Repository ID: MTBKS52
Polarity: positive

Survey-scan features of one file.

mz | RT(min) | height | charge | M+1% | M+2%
157.080 | 14.54 | 2.3e1 | - | - | -
284.908 | 14.54 | 1.9e1 | - | - | -
548.493 | 14.54 | 1.9e1 | - | - | -
182.962 | 14.55 | 5.6e1 | - | - | -
542.180 | 14.55 | 4.3e1 | - | - | -
731.424 | 14.55 | 2.7e1 | - | - | -
988.494 | 14.55 | 4.9e1 | 1 | 87 | -
512.214 | 14.55 | 3.3e1 | - | - | -
552.543 | 14.55 | 3.0e1 | - | - | -
681.373 | 14.55 | 2.4e1 | - | - | -
290.603 | 14.56 | 5.3e1 | 2 | 42 | -
302.970 | 14.56 | 4.8e1 | - | - | -
758.484 | 14.56 | 3.8e1 | - | - | -
243.878 | 14.56 | 3.7e1 | - | - | -
947.504 | 14.56 | 3.0e1 | 1 | 53 | -
433.220 | 14.56 | 2.9e1 | - | - | -
511.214 | 14.57 | 4.5e1 | - | - | -
314.271 | 14.57 | 4.3e1 | - | - | -
536.175 | 14.57 | 3.6e1 | - | - | -
520.471 | 14.57 | 3.4e1 | - | - | -
588.529 | 14.57 | 1.9e1 | - | - | -
527.223 | 14.58 | 7.1e1 | - | - | -
112.514 | 14.58 | 3.5e1 | - | - | -
141.977 | 14.58 | 3.5e1 | - | - | -
511.722 | 14.58 | 3.0e1 | - | - | -
496.474 | 14.58 | 3.0e1 | - | - | -
550.510 | 14.58 | 2.2e1 | - | - | -
989.515 | 14.59 | 3.4e1 | - | - | -
685.100 | 14.59 | 3.0e1 | - | - | -
480.442 | 14.59 | 3.0e1 | - | - | -
272.087 | 14.59 | 1.9e1 | - | - | -
968.511 | 14.59 | 1.7e1 | - | - | -
641.094 | 14.60 | 3.0e1 | - | - | -
538.174 | 14.60 | 2.8e1 | - | - | -
606.574 | 14.60 | 2.2e1 | - | - | -
574.525 | 14.60 | 1.9e1 | - | - | -
223.985 | 14.60 | 4.5e1 | - | - | -
1009.480 | 14.60 | 3.0e1 | - | - | -
269.093 | 14.60 | 2.8e1 | - | - | -
548.505 | 14.60 | 1.9e1 | - | - | -
502.214 | 14.61 | 3.9e1 | - | - | -
302.973 | 14.61 | 3.9e1 | - | - | -
522.483 | 14.61 | 2.6e1 | - | - | -
591.551 | 14.61 | 1.8e1 | - | - | -
610.612 | 14.61 | 1.8e1 | - | - | -
140.991 | 14.62 | 4.6e1 | - | - | -
552.535 | 14.62 | 2.9e1 | - | - | -
184.982 | 14.63 | 7.4e1 | - | - | -
449.249 | 14.63 | 6.4e1 | - | - | -
508.269 | 14.63 | 3.5e1 | - | - | -
578.555 | 14.63 | 2.9e1 | - | - | -
528.221 | 14.63 | 2.1e1 | - | - | -
314.266 | 14.64 | 4.3e1 | - | - | -
506.463 | 14.64 | 3.2e1 | - | - | -
566.556 | 14.64 | 2.7e1 | - | - | -
580.188 | 14.64 | 2.5e1 | - | - | -
1022.443 | 14.64 | 2.3e1 | - | - | -
632.590 | 14.64 | 2.0e1 | - | - | -
186.972 | 14.65 | 3.2e1 | - | - | -
543.177 | 14.66 | 3.2e1 | - | - | -
182.957 | 14.66 | 6.6e1 | - | - | -
592.567 | 14.67 | 3.0e1 | - | - | -
685.104 | 14.67 | 1.9e1 | - | - | -
660.635 | 14.67 | 1.7e1 | - | - | -
518.458 | 14.68 | 2.9e1 | - | - | -
1021.434 | 14.68 | 2.8e1 | - | - | -
554.556 | 14.68 | 2.6e1 | - | - | -
641.096 | 14.68 | 2.6e1 | - | - | -
483.257 | 14.69 | 5.8e1 | - | - | -
115.960 | 14.69 | 2.3e1 | - | - | -
544.474 | 14.69 | 1.7e1 | - | - | -
732.427 | 14.70 | 7.6e1 | - | - | -
639.110 | 14.70 | 3.4e1 | - | - | -
524.498 | 14.70 | 2.4e1 | - | - | -
530.374 | 14.70 | 2.0e1 | - | - | -
628.560 | 14.70 | 1.9e1 | - | - | -
599.390 | 14.70 | 1.8e1 | - | - | -
989.499 | 14.70 | 1.7e1 | - | - | -
542.183 | 14.71 | 4.3e1 | - | - | -
566.543 | 14.71 | 3.6e1 | - | - | -
520.475 | 14.71 | 3.3e1 | - | - | -
536.502 | 14.71 | 2.9e1 | - | - | -
509.482 | 14.71 | 2.2e1 | - | - | -
433.220 | 14.71 | 2.0e1 | - | - | -
269.083 | 14.71 | 1.9e1 | - | - | -
529.381 | 14.71 | 5.3e1 | - | - | -
576.530 | 14.71 | 2.7e1 | - | - | -
507.458 | 14.71 | 2.6e1 | - | - | -
145.950 | 14.71 | 2.4e1 | - | - | -
588.524 | 14.71 | 2.2e1 | - | - | -
687.106 | 14.71 | 1.9e1 | - | - | -
223.984 | 14.72 | 4.7e1 | - | - | -
506.451 | 14.72 | 4.2e1 | - | - | -
580.572 | 14.72 | 3.5e1 | - | - | -
468.440 | 14.72 | 3.3e1 | - | - | -
606.575 | 14.73 | 2.6e1 | - | - | -
157.078 | 14.73 | 2.4e1 | - | - | -
546.483 | 14.73 | 2.4e1 | - | - | -
622.622 | 14.73 | 2.2e1 | - | - | -
586.527 | 14.73 | 1.9e1 | - | - | -
534.487 | 14.74 | 3.3e1 | - | - | -
492.443 | 14.75 | 2.9e1 | - | - | -
560.499 | 14.75 | 2.8e1 | - | - | -
498.492 | 14.75 | 2.2e1 | - | - | -
536.177 | 14.75 | 2.1e1 | - | - | -
567.558 | 14.75 | 1.7e1 | - | - | -
732.423 | 14.76 | 6.2e1 | - | - | -
494.454 | 14.76 | 3.4e1 | 1 | 39 | -
290.597 | 14.76 | 3.2e1 | - | - | -
484.469 | 14.76 | 2.2e1 | - | - | -
726.458 | 14.77 | 3.6e1 | - | - | -
511.482 | 14.77 | 1.7e1 | - | - | -
490.422 | 14.77 | 1.7e1 | - | - | -
602.554 | 14.77 | 2.9e1 | - | - | -
484.476 | 14.77 | 2.3e1 | - | - | -
518.465 | 14.78 | 3.2e1 | - | - | -
580.554 | 14.78 | 3.2e1 | - | - | -
540.539 | 14.78 | 2.7e1 | - | - | -
623.613 | 14.78 | 2.0e1 | - | - | -
674.627 | 14.78 | 1.9e1 | - | - | -
532.475 | 14.79 | 2.7e1 | - | - | -
576.538 | 14.79 | 2.6e1 | - | - | -
157.081 | 14.79 | 2.4e1 | - | - | -
521.476 | 14.79 | 2.2e1 | - | - | -
506.461 | 14.80 | 3.8e1 | - | - | -
550.519 | 14.80 | 2.9e1 | - | - | -
115.961 | 14.80 | 1.8e1 | - | - | -
290.603 | 14.81 | 2.9e1 | - | - | -
314.260 | 14.81 | 2.3e1 | - | - | -
646.617 | 14.81 | 2.1e1 | - | - | -
138.975 | 14.81 | 2.0e1 | - | - | -
673.417 | 14.81 | 1.8e1 | - | - | -
873.509 | 14.82 | 4.8e1 | - | - | -
596.592 | 14.82 | 2.3e1 | - | - | -
145.954 | 14.82 | 2.8e1 | - | - | -
284.901 | 14.82 | 2.3e1 | - | - | -
510.482 | 14.83 | 4.4e1 | 1 | 43 | -
527.227 | 14.83 | 3.7e1 | - | - | -
564.532 | 14.83 | 3.7e1 | - | - | -
608.606 | 14.83 | 3.2e1 | - | - | -
554.535 | 14.83 | 3.1e1 | - | - | -
624.606 | 14.83 | 2.2e1 | - | - | -
243.880 | 14.84 | 6.7e1 | - | - | -
492.444 | 14.84 | 3.5e1 | - | - | -
588.530 | 14.84 | 2.6e1 | - | - | -
545.380 | 14.84 | 2.5e1 | - | - | -
100.008 | 14.84 | 2.3e1 | - | - | -
595.587 | 14.84 | 2.0e1 | - | - | -
606.585 | 14.85 | 4.1e1 | - | - | -
482.455 | 14.85 | 3.9e1 | - | - | -
478.422 | 14.85 | 2.5e1 | 1 | 44 | -
618.593 | 14.85 | 2.4e1 | - | - | -
572.517 | 14.85 | 2.0e1 | - | - | -
138.970 | 14.85 | 2.0e1 | - | - | -
270.093 | 14.86 | 4.9e1 | - | - | -
501.365 | 14.86 | 2.7e1 | - | - | -
578.177 | 14.86 | 2.3e1 | - | - | -
502.414 | 14.86 | 2.2e1 | - | - | -
662.628 | 14.86 | 1.9e1 | - | - | -
555.551 | 14.86 | 1.7e1 | - | - | -
413.265 | 14.86 | 1.7e1 | - | - | -
562.518 | 14.87 | 3.6e1 | 1 | 50 | -
468.437 | 14.87 | 2.9e1 | 1 | 48 | -
530.445 | 14.87 | 1.9e1 | - | - | -
141.977 | 14.87 | 5.0e1 | - | - | -
546.488 | 14.87 | 4.1e1 | - | - | -
541.183 | 14.88 | 6.4e1 | - | - | -
582.586 | 14.88 | 2.9e1 | - | - | -
610.605 | 14.88 | 2.5e1 | - | - | -
265.252 | 14.88 | 2.0e1 | - | - | -
165.981 | 14.88 | 1.7e1 | - | - | -
604.564 | 14.89 | 3.1e1 | - | - | -
142.988 | 14.89 | 2.8e1 | - | - | -
495.465 | 14.89 | 2.6e1 | - | - | -
540.179 | 14.89 | 2.4e1 | - | - | -
570.468 | 14.89 | 1.8e1 | - | - | -
569.564 | 14.89 | 1.7e1 | - | - | -
678.663 | 14.89 | 1.7e1 | - | - | -
594.584 | 14.90 | 3.7e1 | - | - | -
509.456 | 14.90 | 3.7e1 | - | - | -
101.506 | 14.90 | 1.7e1 | - | - | -
186.974 | 14.91 | 4.4e1 | - | - | -
578.545 | 14.91 | 4.4e1 | - | - | -
145.950 | 14.91 | 3.3e1 | - | - | -
498.493 | 14.91 | 2.2e1 | - | - | -
146.977 | 14.91 | 1.7e1 | - | - | -
634.609 | 14.92 | 3.3e1 | - | - | -
284.904 | 14.92 | 2.8e1 | - | - | -
241.878 | 14.92 | 2.6e1 | - | - | -
470.456 | 14.92 | 2.4e1 | - | - | -
138.977 | 14.92 | 1.8e1 | - | - | -
548.503 | 14.93 | 4.2e1 | - | - | -
527.213 | 14.93 | 3.5e1 | - | - | -
457.334 | 14.93 | 2.5e1 | - | - | -
137.960 | 14.93 | 1.7e1 | - | - | -
576.528 | 14.93 | 3.1e1 | - | - | -
574.513 | 14.93 | 2.9e1 | - | - | -
544.469 | 14.93 | 2.2e1 | - | - | -
113.961 | 14.93 | 2.1e1 | - | - | -
638.647 | 14.93 | 2.1e1 | - | - | -
577.521 | 14.93 | 1.9e1 | - | - | -
525.505 | 14.94 | 2.6e1 | - | - | -
537.501 | 14.94 | 2.5e1 | - | - | -
510.486 | 14.95 | 4.9e1 | - | - | -
648.630 | 14.95 | 2.7e1 | - | - | -
454.429 | 14.95 | 2.5e1 | - | - | -
529.234 | 14.95 | 2.4e1 | - | - | -
484.479 | 14.95 | 2.2e1 | - | - | -
628.569 | 14.95 | 1.9e1 | - | - | -
580.575 | 14.96 | 4.0e1 | - | - | -
468.447 | 14.96 | 3.3e1 | - | - | -
624.605 | 14.96 | 2.6e1 | - | - | -
547.494 | 14.96 | 2.3e1 | - | - | -
660.617 | 14.96 | 2.2e1 | - | - | -
676.646 | 14.96 | 2.2e1 | - | - | -
516.444 | 14.96 | 2.1e1 | - | - | -
522.490 | 14.97 | 4.8e1 | - | - | -
115.960 | 14.97 | 3.9e1 | - | - | -
590.552 | 14.97 | 3.5e1 | - | - | -
602.543 | 14.97 | 3.2e1 | - | - | -
145.954 | 14.98 | 4.1e1 | - | - | -
568.560 | 14.98 | 3.5e1 | - | - | -
674.627 | 14.98 | 1.9e1 | - | - | -
186.978 | 14.98 | 4.6e1 | - | - | -
562.527 | 14.98 | 4.1e1 | - | - | -
263.233 | 14.98 | 3.7e1 | - | - | -
624.620 | 14.98 | 3.1e1 | - | - | -
504.437 | 14.98 | 2.8e1 | - | - | -
101.010 | 14.98 | 2.1e1 | - | - | -
376.312 | 14.99 | 5.1e1 | - | - | -
541.187 | 14.99 | 5.1e1 | - | - | -
518.460 | 14.99 | 4.1e1 | - | - | -
576.535 | 14.99 | 3.9e1 | - | - | -
340.162 | 14.99 | 3.1e1 | - | - | -
829.472 | 14.99 | 1.8e1 | - | - | -
540.532 | 15.00 | 4.8e1 | - | - | -
546.486 | 15.00 | 3.6e1 | - | - | -
484.471 | 15.00 | 3.2e1 | - | - | -
241.881 | 15.00 | 2.2e1 | - | - | -
593.576 | 15.00 | 1.9e1 | - | - | -
183.960 | 15.00 | 1.8e1 | - | - | -
140.951 | 15.00 | 1.7e1 | - | - | -
141.979 | 15.01 | 7.2e1 | - | - | -
552.529 | 15.01 | 4.9e1 | - | - | -
604.566 | 15.01 | 4.9e1 | - | - | -
494.460 | 15.01 | 4.4e1 | - | - | -
554.548 | 15.01 | 4.2e1 | - | - | -
582.570 | 15.01 | 3.4e1 | - | - | -
137.966 | 15.01 | 2.2e1 | - | - | -
658.600 | 15.01 | 2.1e1 | - | - | -
154.964 | 15.01 | 2.0e1 | - | - | -
243.879 | 15.02 | 6.6e1 | - | - | -
496.470 | 15.02 | 5.4e1 | - | - | -
101.068 | 15.02 | 4.1e1 | - | - | -
633.592 | 15.02 | 2.2e1 | - | - | -
493.446 | 15.02 | 1.8e1 | - | - | -
592.569 | 15.03 | 5.3e1 | - | - | -
506.453 | 15.03 | 4.5e1 | - | - | -
574.505 | 15.03 | 3.4e1 | - | - | -
610.608 | 15.03 | 3.0e1 | - | - | -
577.543 | 15.03 | 2.0e1 | - | - | -
223.986 | 15.04 | 6.5e1 | - | - | -
576.527 | 15.04 | 4.4e1 | - | - | -
165.985 | 15.04 | 4.3e1 | - | - | -
602.555 | 15.04 | 3.2e1 | - | - | -
529.242 | 15.04 | 2.6e1 | - | - | -
528.531 | 15.04 | 2.6e1 | - | - | -
454.422 | 15.04 | 2.1e1 | - | - | -
495.457 | 15.04 | 2.1e1 | - | - | -
146.977 | 15.04 | 2.0e1 | - | - | -
448.239 | 15.04 | 1.8e1 | - | - | -
538.520 | 15.04 | 5.0e1 | - | - | -
606.580 | 15.04 | 4.8e1 | - | - | -
636.619 | 15.04 | 4.5e1 | - | - | -
480.450 | 15.04 | 4.0e1 | - | - | -
628.559 | 15.04 | 2.9e1 | - | - | -
558.484 | 15.04 | 2.8e1 | - | - | -
553.516 | 15.04 | 2.5e1 | - | - | -
551.517 | 15.04 | 2.3e1 | - | - | -
581.566 | 15.04 | 2.2e1 | - | - | -
589.524 | 15.04 | 2.2e1 | - | - | -
263.230 | 15.04 | 2.2e1 | - | - | -
635.629 | 15.04 | 2.1e1 | - | - | -
562.514 | 15.05 | 5.2e1 | - | - | -
157.078 | 15.06 | 4.2e1 | - | - | -
512.509 | 15.06 | 3.8e1 | - | - | -
114.011 | 15.06 | 2.8e1 | - | - | -
141.982 | 15.07 | 7.0e1 | - | - | -
223.982 | 15.07 | 6.6e1 | 1 | 25 | -
735.450 | 15.07 | 6.4e1 | - | - | -
580.559 | 15.07 | 5.0e1 | - | - | -
650.648 | 15.07 | 2.9e1 | - | - | -
186.976 | 15.08 | 5.4e1 | - | - | -
453.778 | 15.08 | 3.2e1 | - | - | -
602.549 | 15.08 | 2.8e1 | - | - | -
577.528 | 15.08 | 2.5e1 | - | - | -
547.479 | 15.08 | 2.0e1 | - | - | -
569.574 | 15.08 | 2.0e1 | - | - | -
138.976 | 15.09 | 4.7e1 | - | - | -
570.484 | 15.09 | 3.0e1 | - | - | -
313.898 | 15.09 | 2.6e1 | - | - | -
674.634 | 15.09 | 2.5e1 | - | - | -
137.962 | 15.09 | 2.1e1 | - | - | -
603.562 | 15.09 | 1.8e1 | - | - | -
736.448 | 15.09 | 3.3e1 | - | - | -
572.508 | 15.09 | 2.7e1 | - | - | -
497.478 | 15.09 | 2.1e1 | - | - | -
113.516 | 15.09 | 1.9e1 | - | - | -
522.489 | 15.10 | 6.2e1 | - | - | -
115.961 | 15.10 | 5.0e1 | - | - | -
157.082 | 15.10 | 4.5e1 | - | - | -
468.444 | 15.10 | 3.1e1 | - | - | -
284.904 | 15.10 | 3.0e1 | - | - | -
513.508 | 15.10 | 1.7e1 | - | - | -
552.539 | 15.11 | 5.6e1 | 1 | 51 | -
563.523 | 15.11 | 3.3e1 | - | - | -
544.476 | 15.11 | 2.8e1 | - | - | -
457.328 | 15.11 | 2.5e1 | - | - | -
158.956 | 15.11 | 2.0e1 | - | - | -
156.991 | 15.11 | 1.9e1 | - | - | -
508.475 | 15.12 | 6.3e1 | - | - | -
526.519 | 15.12 | 5.3e1 | - | - | -
110.015 | 15.12 | 3.4e1 | - | - | -
527.229 | 15.12 | 2.1e1 | - | - | -
556.560 | 15.12 | 1.9e1 | - | - | -
495.458 | 15.12 | 1.8e1 | - | - | -
534.492 | 15.13 | 6.5e1 | - | - | -
496.474 | 15.13 | 6.4e1 | - | - | -
594.579 | 15.13 | 5.2e1 | - | - | -
245.877 | 15.13 | 3.8e1 | - | - | -
579.551 | 15.13 | 2.9e1 | - | - | -
658.599 | 15.13 | 2.5e1 | - | - | -
576.535 | 15.14 | 5.6e1 | - | - | -
608.601 | 15.14 | 4.9e1 | - | - | -
672.634 | 15.14 | 3.2e1 | - | - | -
507.457 | 15.14 | 2.4e1 | - | - | -
454.437 | 15.14 | 2.1e1 | - | - | -
100.009 | 15.15 | 6.6e1 | - | - | -
138.973 | 15.15 | 4.3e1 | - | - | -
508.250 | 15.15 | 3.0e1 | - | - | -
117.956 | 15.15 | 2.3e1 | - | - | -
631.586 | 15.15 | 2.0e1 | - | - | -
101.963 | 15.15 | 2.0e1 | - | - | -
629.576 | 15.15 | 1.9e1 | - | - | -
582.576 | 15.15 | 5.1e1 | - | - | -
101.503 | 15.15 | 4.5e1 | - | - | -
632.600 | 15.15 | 4.1e1 | - | - | -
561.502 | 15.15 | 3.1e1 | - | - | -
624.633 | 15.15 | 3.0e1 | - | - | -
504.442 | 15.15 | 2.5e1 | - | - | -
607.575 | 15.15 | 2.4e1 | - | - | -
313.905 | 15.15 | 2.3e1 | - | - | -
672.620 | 15.15 | 2.1e1 | - | - | -
573.494 | 15.16 | 2.1e1 | - | - | -
497.467 | 15.16 | 1.9e1 | - | - | -
124.959 | 15.16 | 1.7e1 | - | - | -
634.607 | 15.17 | 5.0e1 | - | - | -
526.511 | 15.17 | 4.6e1 | - | - | -
595.580 | 15.17 | 2.7e1 | - | - | -
529.237 | 15.17 | 2.2e1 | - | - | -
510.483 | 15.18 | 5.9e1 | - | - | -
484.472 | 15.18 | 3.9e1 | 1 | 41 | -
584.504 | 15.18 | 2.6e1 | - | - | -
521.480 | 15.18 | 2.5e1 | - | - | -
143.064 | 15.18 | 2.3e1 | - | - | -
470.459 | 15.18 | 2.3e1 | - | - | -
570.474 | 15.18 | 2.2e1 | - | - | -
524.504 | 15.19 | 6.3e1 | 1 | 54 | -
540.540 | 15.19 | 5.5e1 | - | - | -
165.989 | 15.19 | 4.8e1 | - | - | -
614.535 | 15.19 | 3.1e1 | - | - | -
146.975 | 15.19 | 2.5e1 | - | - | -
530.450 | 15.19 | 1.7e1 | - | - | -
534.485 | 15.20 | 6.4e1 | 1 | 55 | -
588.543 | 15.20 | 4.1e1 | - | - | -
563.531 | 15.20 | 2.7e1 | - | - | -
536.503 | 15.20 | 7.0e1 | - | - | -
115.962 | 15.20 | 5.2e1 | - | - | -
549.506 | 15.20 | 4.2e1 | - | - | -
515.347 | 15.20 | 4.0e1 | - | - | -
628.565 | 15.20 | 3.5e1 | - | - | -
702.674 | 15.20 | 1.7e1 | - | - | -
223.983 | 15.21 | 7.2e1 | - | - | -
524.507 | 15.21 | 7.2e1 | - | - | -
520.474 | 15.21 | 6.2e1 | - | - | -
142.987 | 15.21 | 4.7e1 | - | - | -
101.007 | 15.21 | 4.3e1 | - | - | -
660.623 | 15.21 | 4.1e1 | 1 | 58 | -
637.637 | 15.21 | 2.7e1 | - | - | -
579.560 | 15.21 | 2.6e1 | - | - | -
457.218 | 15.21 | 1.9e1 | - | - | -
617.566 | 15.21 | 1.9e1 | - | - | -
113.012 | 15.22 | 7.9e1 | - | - | -
622.610 | 15.22 | 5.0e1 | - | - | -
603.419 | 15.22 | 2.0e1 | - | - | -
183.961 | 15.22 | 1.9e1 | - | - | -
156.983 | 15.22 | 1.7e1 | - | - | -
510.496 | 15.23 | 7.3e1 | - | - | -
494.459 | 15.23 | 4.6e1 | - | - | -
504.444 | 15.23 | 2.7e1 | - | - | -
